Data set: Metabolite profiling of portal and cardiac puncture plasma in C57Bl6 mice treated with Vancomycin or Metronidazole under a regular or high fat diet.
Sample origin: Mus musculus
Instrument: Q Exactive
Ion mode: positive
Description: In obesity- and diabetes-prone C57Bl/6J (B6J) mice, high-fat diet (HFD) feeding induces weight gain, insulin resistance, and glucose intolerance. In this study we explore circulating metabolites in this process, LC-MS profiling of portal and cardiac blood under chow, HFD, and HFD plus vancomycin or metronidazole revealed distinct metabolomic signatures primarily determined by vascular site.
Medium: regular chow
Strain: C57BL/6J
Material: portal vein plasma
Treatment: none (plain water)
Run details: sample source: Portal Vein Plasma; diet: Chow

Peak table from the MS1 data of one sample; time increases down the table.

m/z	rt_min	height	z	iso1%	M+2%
153.090	1.87	1.8e6	1	14	-
209.116	1.87	1.2e6	-	-	-
214.106	1.87	6.5e5	-	-	-
179.106	1.87	5.5e5	-	-	-
111.043	1.87	5.1e5	-	-	-
74.096	1.87	4.5e5	-	-	-
347.313	1.87	4.4e5	-	-	-
157.121	1.87	3.3e5	-	-	-
331.172	1.87	2.7e5	-	-	-
356.129	1.87	2.6e5	-	-	-
311.123	1.87	2.6e5	-	-	-
473.271	1.87	2.4e5	-	-	-
420.219	1.87	2.2e5	-	-	-
326.119	1.87	2.2e5	-	-	-
160.124	1.87	2.0e5	-	-	-
137.059	1.88	1.8e6	-	-	-
279.017	1.88	1.5e6	-	-	-
183.101	1.88	1.0e6	-	-	-
596.254	1.88	8.8e5	1	29	-
163.074	1.88	6.2e5	-	-	-
250.163	1.88	5.7e5	-	-	-
501.302	1.88	4.1e5	-	-	-
255.120	1.88	4.0e5	-	-	-
70.010	1.88	3.0e5	-	-	-
237.991	1.88	2.7e5	-	-	-
442.203	1.88	2.6e5	-	-	-
221.077	1.88	2.6e5	-	-	-
304.209	1.88	1.9e6	-	-	-
364.339	1.88	1.2e6	1	22	-
354.334	1.88	9.1e5	-	-	-
205.121	1.88	5.3e5	-	-	-
165.090	1.88	4.8e5	-	-	-
282.028	1.88	4.6e5	-	-	-
191.163	1.88	4.2e5	-	-	-
115.038	1.88	4.1e5	-	-	-
251.162	1.88	3.4e5	-	-	-
571.083	1.88	3.1e5	-	-	-
573.098	1.88	3.0e5	-	-	-
220.059	1.88	2.6e5	-	-	-
197.080	1.88	2.3e5	-	-	-
240.130	1.88	2.3e5	-	-	-
137.095	1.89	9.5e5	-	-	-
190.106	1.89	8.3e5	-	-	-
492.210	1.89	5.6e5	-	-	-
181.085	1.89	5.3e5	-	-	-
332.240	1.89	4.4e5	-	-	-
212.090	1.89	3.8e5	-	-	-
333.297	1.89	3.5e5	-	-	-
400.156	1.89	3.4e5	-	-	-
71.794	1.89	2.6e5	-	-	-
217.142	1.89	2.1e5	-	-	-
248.147	1.89	1.8e6	-	-	-
325.115	1.89	8.4e5	-	-	-
310.059	1.89	6.4e5	-	-	-
211.095	1.89	5.8e5	-	-	-
599.245	1.89	4.4e5	-	-	-
145.049	1.89	2.5e5	-	-	-
256.262	1.89	2.3e5	-	-	-
180.068	1.89	2.0e5	-	-	-
244.153	1.90	2.2e6	-	-	-
113.059	1.90	1.7e6	-	-	-
352.318	1.90	1.3e6	1	28	-
361.173	1.90	8.4e5	1	22	-
256.116	1.90	7.7e5	-	-	-
121.064	1.90	7.6e5	-	-	-
224.090	1.90	4.5e5	-	-	-
459.256	1.90	3.3e5	-	-	-
627.275	1.90	2.7e5	-	-	-
595.251	1.90	2.5e6	-	-	-
141.054	1.90	2.4e6	1	9	-
285.167	1.90	1.7e6	1	23	49
158.153	1.90	1.6e6	1	14	-
167.069	1.90	1.3e6	-	-	-
319.282	1.90	1.1e6	-	-	-
350.324	1.90	7.4e5	-	-	-
257.137	1.90	7.1e5	-	-	-
149.059	1.90	7.1e5	-	-	-
249.204	1.90	6.9e5	-	-	-
100.075	1.90	6.8e5	-	-	-
261.204	1.90	6.7e5	-	-	-
358.145	1.90	6.1e5	-	-	-
226.106	1.90	5.0e5	-	-	-
71.085	1.90	4.4e5	-	-	-
142.094	1.90	3.7e5	-	-	-
223.987	1.90	3.4e5	-	-	-
441.245	1.90	3.1e5	-	-	-
575.114	1.90	2.9e5	-	-	-
440.309	1.90	2.8e5	-	-	-
93.069	1.90	2.6e5	-	-	-
295.012	1.90	2.5e5	-	-	-
628.242	1.90	2.4e5	-	-	-
483.292	1.90	2.4e5	-	-	-
537.531	1.90	2.2e5	-	-	-
657.250	1.90	1.9e5	-	-	-
95.085	1.90	2.2e6	-	-	-
267.118	1.90	1.8e6	-	-	-
336.308	1.90	1.7e6	1	20	-
81.069	1.90	9.8e5	-	-	-
79.054	1.90	5.9e5	-	-	-
258.205	1.90	5.3e5	-	-	-
